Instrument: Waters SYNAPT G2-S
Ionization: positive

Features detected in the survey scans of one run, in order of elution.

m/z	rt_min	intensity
209.0116	21.89	4.6e2
504.1065	21.89	4.4e2
849.7644	21.89	4.3e2
282.0547	21.89	4.2e2
224.1636	21.89	3.5e2
431.0852	21.89	3.0e2
600.4712	21.89	2.9e2
482.4011	21.89	2.1e2
224.1275	21.95	5.2e2
824.7713	21.95	5.0e2
207.1850	21.95	4.9e2
782.7176	21.95	4.0e2
335.1659	21.95	3.7e2
835.7447	21.95	3.4e2
223.2174	22.03	5.8e2
320.2931	22.03	5.4e2
411.1803	22.03	3.4e2
709.4474	22.03	3.3e2
784.1452	22.03	3.2e2
551.6347	22.09	1.0e3
611.3534	22.09	5.2e2
324.9849	22.09	3.8e2
319.1135	22.09	3.8e2
731.1311	22.09	3.7e2
238.1811	22.09	3.6e2
176.1282	22.09	3.4e2
237.0783	22.09	2.9e2
311.2668	22.09	2.9e2
537.1666	22.17	1.0e3
664.4465	22.17	9.8e2
751.2138	22.17	6.9e2
259.2821	22.17	4.7e2
379.1355	22.17	3.0e2
109.1017	22.17	2.6e2
489.0511	22.17	2.6e2
517.3482	22.23	4.1e2
357.0111	22.23	3.9e2
845.6882	22.23	3.9e2
539.1620	22.23	3.1e2
796.7242	22.31	5.3e2
808.7311	22.31	5.1e2
709.1258	22.31	4.5e2
567.3291	22.31	3.6e2
750.5232	22.31	3.5e2
614.4824	22.31	3.3e2
223.0635	22.31	3.3e2
253.1440	22.31	3.2e2
429.2954	22.31	2.7e2
393.2051	22.31	2.7e2
389.2572	22.31	2.6e2
804.2333	22.36	7.1e2
173.0780	22.36	4.7e2
322.1334	22.36	3.9e2
605.3943	22.36	3.6e2
649.4234	22.36	3.4e2
811.7572	22.36	2.3e2
763.2044	22.42	8.5e2
805.2402	22.42	5.8e2
629.3168	22.42	5.6e2
182.1924	22.42	4.6e2
430.2415	22.42	4.3e2
538.1542	22.42	3.5e2
236.2010	22.42	3.0e2
814.6271	22.42	2.8e2
644.4895	22.42	2.4e2
613.1904	22.50	6.1e2
723.5140	22.50	5.2e2
635.4125	22.50	4.7e2
297.0457	22.50	4.5e2
357.2396	22.50	4.0e2
181.0351	22.50	4.0e2
241.2348	22.50	3.7e2
483.1787	22.50	3.3e2
371.3256	22.50	2.8e2
429.0906	22.56	9.3e2
250.1911	22.56	3.7e2
376.3532	22.56	3.2e2
389.2486	22.56	2.9e2
228.1001	22.56	2.6e2
230.1513	22.64	6.5e2
585.2890	22.64	5.6e2
343.0129	22.64	4.3e2
328.2085	22.64	3.7e2
468.3869	22.64	3.6e2
402.4076	22.64	2.6e2
125.0258	22.70	6.5e2
371.2238	22.70	6.3e2
233.1634	22.70	4.2e2
828.2617	22.70	4.0e2
516.5394	22.70	3.9e2
817.6603	22.70	3.8e2
810.7445	22.70	3.8e2
584.4689	22.70	3.1e2
849.4450	22.70	3.0e2
320.7142	22.70	2.6e2
459.2806	22.70	2.3e2
614.1710	22.78	6.5e2
158.0126	22.78	5.9e2
354.2834	22.78	5.4e2
278.1067	22.78	4.5e2
